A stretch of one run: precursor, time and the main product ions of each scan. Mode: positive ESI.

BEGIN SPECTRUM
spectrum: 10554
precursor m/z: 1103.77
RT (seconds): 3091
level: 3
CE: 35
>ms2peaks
507.116, 11 | 644.763, 11 | 812.178, 29 | 819.067, 18 | 850.719, 15 | 862.234, 10 | 871.560, 12 | 891.023, 11 | 899.322, 10 | 937.173, 11 |
945.601, 18 | 954.892, 14 | 966.635, 12 | 982.295, 11 | 983.878, 12 | 991.050, 31 | 1010.107, 16 | 1018.108, 13 | 1018.737, 27 | 1030.194, 28 |
1037.288, 18 | 1039.719, 34 | 1047.160, 50 | 1048.225, 14 | 1052.531, 18 | 1054.132, 55 | 1055.256, 16 | 1056.631, 10 | 1059.614, 19 | 1068.302, 19 |
1072.596, 13 | 1077.980, 11 | 1081.349, 28 | 1086.490, 69 | 1089.652, 100 | 1095.103, 28
END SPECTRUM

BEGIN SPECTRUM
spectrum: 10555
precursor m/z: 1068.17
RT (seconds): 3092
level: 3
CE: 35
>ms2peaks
690.767, 9 | 776.873, 46 | 790.711, 39 | 791.685, 19 | 794.558, 45 | 898.312, 30 | 907.738, 10 | 955.783, 77 | 974.157, 45 | 983.343, 19 |
997.655, 57 | 1001.155, 44 | 1003.735, 28 | 1011.711, 47 | 1012.938, 20 | 1018.783, 67 | 1045.833, 100 | 1050.669, 31
END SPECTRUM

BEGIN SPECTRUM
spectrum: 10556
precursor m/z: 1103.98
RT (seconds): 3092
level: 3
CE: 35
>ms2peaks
735.487, 6 | 871.726, 5 | 886.437, 4 | 900.853, 10 | 907.897, 4 | 926.535, 13 | 927.205, 6 | 933.443, 5 | 941.434, 4 | 953.837, 5 |
955.263, 4 | 961.672, 5 | 990.874, 7 | 995.970, 6 | 1018.792, 25 | 1030.687, 13 | 1038.422, 6 | 1039.368, 18 | 1046.317, 12 | 1047.369, 51 |
1048.482, 5 | 1054.400, 32 | 1055.439, 5 | 1056.792, 4 | 1059.479, 5 | 1060.413, 7 | 1068.275, 10 | 1072.564, 15 | 1073.205, 12 | 1081.020, 19 |
1081.846, 21 | 1086.389, 45 | 1087.387, 7 | 1089.951, 100 | 1091.110, 5 | 1095.067, 19
END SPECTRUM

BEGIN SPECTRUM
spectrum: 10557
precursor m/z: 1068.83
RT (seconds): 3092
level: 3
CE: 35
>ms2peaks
659.281, 6 | 812.748, 5 | 846.721, 5 | 862.900, 6 | 882.783, 6 | 889.649, 7 | 890.391, 7 | 891.237, 8 | 919.655, 6 | 920.486, 7 |
928.859, 8 | 945.976, 7 | 954.847, 8 | 955.653, 6 | 983.031, 8 | 983.678, 16 | 985.751, 10 | 994.808, 15 | 998.300, 6 | 1002.183, 9 |
1003.000, 13 | 1004.014, 21 | 1011.828, 71 | 1012.782, 33 | 1017.276, 12 | 1018.916, 31 | 1036.727, 12 | 1045.290, 8 | 1046.044, 45 | 1050.932, 80 |
1051.724, 30 | 1052.327, 13 | 1054.393, 100 | 1055.340, 11 | 1059.528, 22 | 1060.290, 9
END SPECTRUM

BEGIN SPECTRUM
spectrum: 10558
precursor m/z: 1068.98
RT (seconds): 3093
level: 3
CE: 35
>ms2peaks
436.372, 16 | 851.087, 14 | 871.827, 21 | 889.802, 21 | 891.427, 19 | 910.722, 14 | 919.456, 15 | 954.845, 19 | 955.686, 25 | 974.897, 17 |
983.302, 17 | 984.070, 14 | 985.870, 18 | 991.146, 16 | 995.528, 19 | 1000.244, 14 | 1003.268, 39 | 1004.063, 15 | 1010.315, 20 | 1011.262, 19 |
1012.030, 92 | 1012.783, 63 | 1013.744, 13 | 1017.619, 14 | 1018.999, 61 | 1037.142, 17 | 1037.852, 18 | 1045.994, 62 | 1046.752, 22 | 1050.467, 14 |
1051.252, 70 | 1052.027, 57 | 1054.593, 100 | 1055.314, 38 | 1059.892, 42 | 1060.642, 25
END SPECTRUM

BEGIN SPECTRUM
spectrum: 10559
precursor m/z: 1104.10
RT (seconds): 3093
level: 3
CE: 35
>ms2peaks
507.329, 9 | 820.721, 8 | 907.284, 18 | 908.279, 10 | 926.147, 19 | 928.102, 11 | 933.643, 10 | 941.202, 10 | 948.691, 12 | 960.506, 9 |
983.507, 9 | 998.305, 8 | 1019.015, 31 | 1019.956, 11 | 1026.319, 16 | 1030.723, 13 | 1031.664, 11 | 1037.713, 8 | 1038.905, 22 | 1040.745, 11 |
1045.899, 13 | 1046.958, 22 | 1047.855, 81 | 1049.612, 8 | 1054.130, 23 | 1054.941, 38 | 1073.809, 31 | 1081.083, 27 | 1081.690, 55 | 1082.303, 29 |
1086.618, 74 | 1087.280, 47 | 1090.063, 100 | 1090.818, 48 | 1094.596, 8 | 1095.472, 18
END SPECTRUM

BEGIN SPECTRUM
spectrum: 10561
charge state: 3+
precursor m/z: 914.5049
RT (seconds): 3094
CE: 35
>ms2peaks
830.400, 11 | 1828.251, 11 | 1901.458, 24 | 1905.224, 19 | 1908.235, 17 | 1909.597, 17 | 1914.370, 93 | 1916.640, 60 | 1918.998, 13 | 1930.672, 11 |
1933.639, 36 | 1936.363, 26 | 1944.326, 57 | 1950.094, 22 | 1952.672, 41 | 1959.827, 25 | 1962.871, 12 | 1963.685, 80 | 1964.400, 19 | 1966.039, 13 |
1966.964, 52 | 1968.738, 12 | 1970.513, 100 | 1971.240, 18 | 1974.928, 17 | 1978.440, 55 | 1980.501, 74 | 1982.266, 55 | 1985.758, 58 | 1986.511, 11 |
1991.030, 13 | 1992.213, 27 | 1993.083, 33 | 1994.569, 34 | 1998.423, 18 | 1999.081, 37
END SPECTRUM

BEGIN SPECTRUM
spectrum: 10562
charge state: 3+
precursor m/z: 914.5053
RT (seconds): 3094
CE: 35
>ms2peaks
475.261, 6 | 635.487, 8 | 653.405, 53 | 793.498, 6 | 834.458, 5 | 842.980, 51 | 859.017, 5 | 864.817, 35 | 891.763, 5 | 933.659, 6 |
970.502, 14 | 1032.629, 36 | 1033.780, 4 | 1045.300, 58 | 1057.628, 51 | 1058.619, 6 | 1125.217, 8 | 1134.101, 19 | 1134.765, 7 | 1156.542, 6 |
1296.633, 6 | 1614.873, 10 | 1684.867, 6 | 1936.178, 5 | 1938.809, 10 | 1939.911, 5 | 1960.049, 5 | 1967.430, 12 | 1979.888, 4 | 1983.425, 6 |
1985.341, 4 | 1987.304, 7 | 1988.133, 14 | 1989.559, 100 | 1992.313, 8 | 1993.137, 5
END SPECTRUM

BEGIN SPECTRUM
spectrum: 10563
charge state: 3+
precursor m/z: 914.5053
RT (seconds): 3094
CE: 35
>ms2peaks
708.079, 8 | 890.864, 6 | 1786.277, 8 | 1787.292, 7 | 1801.162, 12 | 1860.701, 17 | 1861.427, 7 | 1891.262, 14 | 1902.874, 6 | 1916.473, 8 |
1919.164, 10 | 1923.474, 6 | 1930.234, 29 | 1941.751, 36 | 1943.447, 9 | 1954.259, 12 | 1957.412, 11 | 1961.290, 7 | 1968.136, 54 | 1971.248, 12 |
1973.208, 6 | 1974.176, 42 | 1975.661, 57 | 1978.278, 11 | 1981.202, 20 | 1982.650, 5 | 1983.866, 6 | 1987.800, 8 | 1989.840, 10 | 1991.007, 6 |
1992.361, 8 | 1994.214, 100 | 1995.702, 7 | 1996.656, 13 | 1999.244, 7 | 1999.928, 12
END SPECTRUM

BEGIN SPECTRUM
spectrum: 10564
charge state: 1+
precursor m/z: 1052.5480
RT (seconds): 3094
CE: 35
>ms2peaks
471.315, 4 | 491.364, 18 | 562.327, 6 | 570.311, 12 | 641.478, 3 | 717.560, 2 | 735.419, 100 | 788.412, 12 | 806.471, 27 | 859.515, 3 |
869.385, 4 | 887.450, 51 | 1034.598, 5
END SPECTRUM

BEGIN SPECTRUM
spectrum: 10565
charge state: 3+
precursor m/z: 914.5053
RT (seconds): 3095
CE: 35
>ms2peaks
475.270, 10 | 635.393, 12 | 653.443, 67 | 654.509, 13 | 834.120, 14 | 843.162, 100 | 844.172, 7 | 859.150, 7 | 864.922, 73 | 865.706, 7 |
970.818, 29 | 1032.669, 49 | 1033.730, 20 | 1036.026, 7 | 1045.017, 75 | 1045.761, 50 | 1057.576, 73 | 1058.592, 28 | 1070.509, 6 | 1125.574, 7 |
1134.453, 48 | 1156.697, 9 | 1296.795, 8 | 1614.804, 11 | 1615.776, 7 | 1684.774, 9 | 1937.938, 18 | 1957.782, 11 | 1979.526, 19 | 1989.780, 8 |
1993.131, 8 | 1994.388, 7 | 1995.356, 7 | 1996.599, 10 | 1999.152, 24 | 1999.801, 52
END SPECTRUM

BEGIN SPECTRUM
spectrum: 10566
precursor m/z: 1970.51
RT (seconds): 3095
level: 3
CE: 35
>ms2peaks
1749.878, 6 | 1847.333, 16 | 1849.207, 7 | 1864.137, 7 | 1870.712, 6 | 1872.531, 6 | 1883.889, 5 | 1884.802, 72 | 1887.561, 9 | 1888.443, 6 |
1895.001, 15 | 1898.914, 26 | 1911.378, 79 | 1917.320, 16 | 1920.448, 16 | 1925.981, 12 | 1927.836, 16 | 1930.933, 5 | 1933.522, 11 | 1934.711, 100 |
1936.423, 14 | 1938.444, 33 | 1940.227, 20 | 1942.619, 13 | 1946.970, 12 | 1947.982, 31 | 1949.131, 38 | 1951.734, 33 | 1955.306, 22 | 1958.121, 45 |
1960.096, 7 | 1960.712, 16 | 1961.469, 85 | 1962.444, 6 | 1966.148, 32 | 1968.400, 18
END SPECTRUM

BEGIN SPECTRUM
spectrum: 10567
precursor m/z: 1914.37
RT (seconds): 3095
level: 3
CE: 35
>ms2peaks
1639.241, 7 | 1674.860, 20 | 1721.093, 11 | 1737.221, 6 | 1770.590, 4 | 1798.209, 7 | 1804.644, 5 | 1821.825, 4 | 1823.557, 6 | 1826.479, 5 |
1831.268, 11 | 1832.171, 7 | 1833.324, 19 | 1854.306, 9 | 1864.469, 4 | 1866.333, 7 | 1871.761, 4 | 1876.738, 12 | 1878.689, 4 | 1879.588, 6 |
1880.628, 7 | 1882.230, 16 | 1883.003, 7 | 1883.899, 48 | 1885.752, 10 | 1887.550, 5 | 1889.132, 6 | 1891.808, 21 | 1893.082, 26 | 1894.048, 4 |
1898.376, 6 | 1901.238, 15 | 1902.978, 100 | 1905.471, 21 | 1906.523, 4 | 1911.106, 6
END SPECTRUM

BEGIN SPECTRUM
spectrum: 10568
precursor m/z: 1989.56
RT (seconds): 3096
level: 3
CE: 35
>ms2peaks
1835.103, 3 | 1849.778, 11 | 1877.580, 4 | 1879.769, 2 | 1890.109, 5 | 1898.982, 3 | 1900.022, 7 | 1909.737, 2 | 1913.767, 5 | 1925.402, 3 |
1932.677, 4 | 1934.527, 6 | 1939.832, 3 | 1941.646, 11 | 1944.532, 10 | 1946.409, 6 | 1950.564, 5 | 1956.943, 21 | 1959.282, 4 | 1960.911, 22 |
1964.464, 3 | 1965.683, 7 | 1966.800, 5 | 1970.683, 6 | 1973.690, 4 | 1975.536, 3 | 1976.880, 8 | 1979.129, 100 | 1980.453, 4 | 1981.527, 3 |
1982.638, 2 | 1984.876, 10 | 1987.058, 16
END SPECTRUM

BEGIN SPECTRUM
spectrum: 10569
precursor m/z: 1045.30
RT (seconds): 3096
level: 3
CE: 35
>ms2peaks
592.701, 67 | 725.516, 29 | 974.393, 100 | 1014.968, 100
END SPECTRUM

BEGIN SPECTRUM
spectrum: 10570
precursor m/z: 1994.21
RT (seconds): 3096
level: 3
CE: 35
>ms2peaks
1773.358, 28 | 1825.985, 14 | 1854.252, 19 | 1887.126, 45 | 1896.575, 21 | 1900.980, 35 | 1911.477, 13 | 1915.954, 48 | 1924.346, 14 | 1925.157, 35 |
1931.932, 72 | 1932.664, 15 | 1934.219, 37 | 1939.531, 21 | 1943.645, 12 | 1948.438, 26 | 1951.278, 15 | 1953.869, 77 | 1958.689, 18 | 1959.729, 31 |
1960.962, 11 | 1961.738, 73 | 1963.033, 17 | 1965.098, 32 | 1965.881, 13 | 1967.653, 18 | 1968.939, 37 | 1971.894, 100 | 1974.616, 49 | 1976.203, 13 |
1979.910, 21 | 1984.876, 77 | 1986.195, 28 | 1987.714, 39 | 1990.380, 17 | 1991.868, 44
END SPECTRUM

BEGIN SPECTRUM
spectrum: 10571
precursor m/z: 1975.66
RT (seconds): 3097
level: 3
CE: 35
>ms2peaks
1807.955, 3 | 1874.451, 2 | 1888.419, 3 | 1896.407, 4 | 1897.516, 3 | 1905.253, 2 | 1905.962, 7 | 1910.169, 5 | 1920.369, 3 | 1928.585, 5 |
1929.401, 6 | 1930.598, 100 | 1938.276, 3 | 1939.247, 2 | 1946.346, 5 | 1949.155, 7 | 1952.456, 3 | 1954.760, 3 | 1957.900, 15 | 1958.557, 5 |
1959.479, 4 | 1961.627, 10 | 1962.747, 3 | 1965.710, 23 | 1967.047, 2 | 1968.723, 31 | 1970.567, 5 | 1973.102, 16
END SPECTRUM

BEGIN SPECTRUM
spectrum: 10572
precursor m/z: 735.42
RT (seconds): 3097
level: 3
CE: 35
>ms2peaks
227.101, 9 | 326.247, 29 | 425.281, 14 | 453.190, 9 | 471.324, 12 | 473.198, 4 | 491.275, 99 | 541.868, 3 | 542.468, 14 | 552.395, 5 |
570.299, 100 | 638.301, 11 | 717.292, 10
END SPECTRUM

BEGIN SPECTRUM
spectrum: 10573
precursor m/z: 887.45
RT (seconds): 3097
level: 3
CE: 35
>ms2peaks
326.166, 12 | 425.405, 18 | 453.313, 24 | 471.284, 32 | 473.362, 15 | 488.579, 4 | 490.398, 7 | 514.353, 11 | 526.237, 9 | 542.415, 7 |
544.358, 13 | 552.161, 7 | 554.334, 13 | 562.356, 23 | 570.513, 27 | 572.369, 26 | 575.621, 5 | 615.330, 10 | 623.082, 7 | 625.419, 19 |
641.549, 21 | 642.881, 7 | 643.492, 88 | 661.486, 17 | 671.403, 6 | 717.370, 28 | 740.567, 6 | 745.492, 27 | 770.499, 33 | 772.320, 8 |
788.490, 48 | 798.508, 6 | 816.359, 43 | 842.515, 7 | 859.518, 100 | 869.546, 93
END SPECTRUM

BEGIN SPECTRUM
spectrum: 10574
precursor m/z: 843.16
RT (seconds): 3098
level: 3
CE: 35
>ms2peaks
312.006, 12 | 340.466, 23 | 367.213, 17 | 409.388, 10 | 425.275, 18 | 440.508, 14 | 453.632, 7 | 454.326, 30 | 535.588, 25 | 549.437, 5 |
558.522, 8 | 566.728, 25 | 610.692, 17 | 618.297, 22 | 621.591, 14 | 624.191, 10 | 636.199, 47 | 638.477, 12 | 639.614, 15 | 653.278, 63 |
719.601, 28 | 725.213, 15 | 736.753, 10 | 752.654, 50 | 764.107, 18 | 767.977, 30 | 768.686, 16 | 777.506, 100 | 787.495, 14 | 816.449, 37 |
820.636, 16 | 825.548, 20
END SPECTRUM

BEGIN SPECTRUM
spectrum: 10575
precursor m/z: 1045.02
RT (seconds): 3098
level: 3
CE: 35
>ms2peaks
970.851, 100 | 1014.335, 20
END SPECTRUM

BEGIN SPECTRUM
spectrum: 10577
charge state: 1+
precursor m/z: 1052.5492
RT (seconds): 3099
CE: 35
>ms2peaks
326.185, 2 | 471.390, 3 | 491.314, 17 | 562.442, 5 | 570.352, 10 | 641.422, 2 | 717.577, 2 | 735.437, 100 | 788.392, 10 | 806.475, 27 |
859.473, 2 | 869.536, 3 | 887.541, 53 | 1034.532, 4
END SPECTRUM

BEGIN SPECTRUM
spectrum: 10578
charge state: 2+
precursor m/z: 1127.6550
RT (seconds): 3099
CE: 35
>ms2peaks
742.346, 12 | 794.446, 18 | 898.686, 31 | 990.563, 16 | 997.781, 10 | 1012.607, 58 | 1013.247, 35 | 1060.544, 13 | 1069.392, 100 | 1094.753, 29 |
1095.738, 13 | 1103.566, 50 | 1104.716, 10 | 1151.805, 65 | 1152.802, 21 | 1160.610, 14 | 1264.833, 21 | 1356.764, 18 | 1460.968, 51 | 1461.945, 27 |
1512.824, 22 | 1513.763, 11 | 1590.016, 15 | 1814.033, 33 | 1815.025, 21 | 1935.660, 18 | 1943.397, 13 | 1955.516, 16 | 1960.050, 21 | 1961.198, 13 |
1969.615, 14 | 1983.585, 20 | 1988.173, 74 | 1998.020, 12 | 1998.937, 12 | 1999.828, 13
END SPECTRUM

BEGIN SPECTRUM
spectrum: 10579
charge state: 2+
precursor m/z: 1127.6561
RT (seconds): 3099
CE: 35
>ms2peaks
742.507, 9 | 794.399, 14 | 898.688, 28 | 907.622, 9 | 941.111, 13 | 990.496, 19 | 997.619, 10 | 1012.576, 70 | 1060.044, 7 | 1060.672, 7 |
1069.103, 100 | 1094.792, 35 | 1103.593, 38 | 1151.762, 64 | 1160.606, 17 | 1264.785, 25 | 1356.753, 18 | 1461.077, 74 | 1512.541, 9 | 1513.146, 12 |
1569.853, 9 | 1590.050, 19 | 1814.070, 44 | 1894.511, 8 | 1929.171, 9 | 1940.945, 34 | 1962.845, 30 | 1967.083, 9 | 1969.599, 21 | 1970.710, 88 |
1972.226, 48 | 1984.605, 17 | 1986.366, 11 | 1987.409, 58 | 1989.383, 8 | 1992.044, 25
END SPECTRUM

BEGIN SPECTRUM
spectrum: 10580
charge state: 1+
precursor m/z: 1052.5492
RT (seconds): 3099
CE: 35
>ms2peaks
326.194, 3 | 471.252, 3 | 491.275, 20 | 492.269, 5 | 562.357, 8 | 563.368, 2 | 570.314, 11 | 571.298, 4 | 641.443, 2 | 643.302, 3 |
717.378, 2 | 735.435, 100 | 736.403, 41 | 788.378, 11 | 789.479, 6 | 806.437, 31 | 807.472, 13 | 869.502, 3 | 887.485, 50 | 888.451, 25 |
1034.519, 5 | 1035.479, 2
END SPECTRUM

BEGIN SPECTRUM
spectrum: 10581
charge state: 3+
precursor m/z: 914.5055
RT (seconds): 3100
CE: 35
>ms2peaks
1801.328, 11 | 1848.559, 12 | 1850.637, 69 | 1866.727, 13 | 1869.270, 13 | 1895.674, 27 | 1899.171, 7 | 1910.613, 12 | 1912.194, 29 | 1926.153, 28 |
1928.307, 6 | 1929.006, 11 | 1929.973, 10 | 1935.673, 13 | 1941.431, 9 | 1947.238, 10 | 1949.403, 6 | 1951.528, 37 | 1952.481, 23 | 1959.747, 18 |
1962.960, 7 | 1964.166, 38 | 1965.452, 7 | 1969.582, 11 | 1974.631, 10 | 1977.090, 11 | 1980.174, 7 | 1984.441, 11 | 1985.307, 21 | 1987.032, 17 |
1988.162, 14 | 1988.859, 22 | 1990.243, 100 | 1994.082, 7 | 1997.313, 54 | 1998.106, 8
END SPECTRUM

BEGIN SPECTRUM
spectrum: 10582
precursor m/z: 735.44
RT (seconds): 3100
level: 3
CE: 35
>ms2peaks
227.112, 9 | 326.195, 35 | 425.366, 14 | 445.327, 3 | 452.989, 7 | 471.336, 14 | 473.237, 2 | 491.293, 100 | 542.344, 9 | 570.383, 96 |
638.481, 3 | 717.394, 6
END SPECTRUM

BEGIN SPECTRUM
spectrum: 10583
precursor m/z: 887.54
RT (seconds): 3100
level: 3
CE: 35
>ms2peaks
425.281, 7 | 453.221, 10 | 455.285, 8 | 463.088, 6 | 471.361, 36 | 473.341, 17 | 524.487, 10 | 526.411, 13 | 528.437, 5 | 542.284, 7 |
544.395, 11 | 552.387, 21 | 562.279, 15 | 570.416, 13 | 571.953, 8 | 600.143, 8 | 625.498, 26 | 641.346, 18 | 643.494, 69 | 661.442, 26 |
674.131, 11 | 699.336, 23 | 717.399, 26 | 742.520, 5 | 745.526, 23 | 770.540, 34 | 772.784, 11 | 788.392, 60 | 790.565, 10 | 798.530, 6 |
816.418, 31 | 841.435, 8 | 842.495, 13 | 851.231, 5 | 859.533, 90 | 869.518, 100
END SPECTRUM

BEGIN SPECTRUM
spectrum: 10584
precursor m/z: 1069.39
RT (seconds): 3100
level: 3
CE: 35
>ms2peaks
691.462, 21 | 704.526, 20 | 719.650, 25 | 730.487, 19 | 788.555, 23 | 796.982, 22 | 801.348, 21 | 802.528, 25 | 828.691, 16 | 859.721, 60 |
885.947, 13 | 900.920, 31 | 914.481, 37 | 919.401, 26 | 923.972, 26 | 934.561, 32 | 939.872, 16 | 940.503, 16 | 955.107, 18 | 971.427, 40 |
976.512, 21 | 984.479, 19 | 987.721, 39 | 989.921, 19 | 991.975, 20 | 995.948, 30 | 1004.757, 84 | 1005.571, 30 | 1012.658, 100 | 1013.448, 24 |
1017.123, 22 | 1020.775, 63 | 1034.866, 27 | 1038.864, 32 | 1040.845, 15 | 1055.260, 71
END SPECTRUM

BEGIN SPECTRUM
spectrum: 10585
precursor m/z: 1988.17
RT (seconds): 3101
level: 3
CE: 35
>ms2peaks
1744.850, 4 | 1833.668, 8 | 1873.953, 3 | 1892.533, 12 | 1905.347, 4 | 1909.574, 3 | 1918.720, 4 | 1919.727, 15 | 1930.833, 6 | 1935.983, 2 |
1937.392, 3 | 1938.415, 100 | 1941.931, 24 | 1943.004, 4 | 1944.599, 6 | 1946.286, 2 | 1950.166, 8 | 1951.848, 29 | 1957.435, 10 | 1958.453, 6 |
1960.640, 8 | 1962.273, 8 | 1964.494, 6 | 1968.563, 14 | 1969.541, 7 | 1970.377, 5 | 1973.543, 10 | 1974.355, 16 | 1976.344, 5 | 1977.286, 13 |
1979.303, 8 | 1980.098, 50 | 1981.738, 20 | 1982.811, 51 | 1985.337, 62 | 1986.209, 30
END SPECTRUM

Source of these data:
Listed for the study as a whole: food metagenome, blank sample
Mass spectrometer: LTQ-FT (Thermo Fisher Scientific)
Sample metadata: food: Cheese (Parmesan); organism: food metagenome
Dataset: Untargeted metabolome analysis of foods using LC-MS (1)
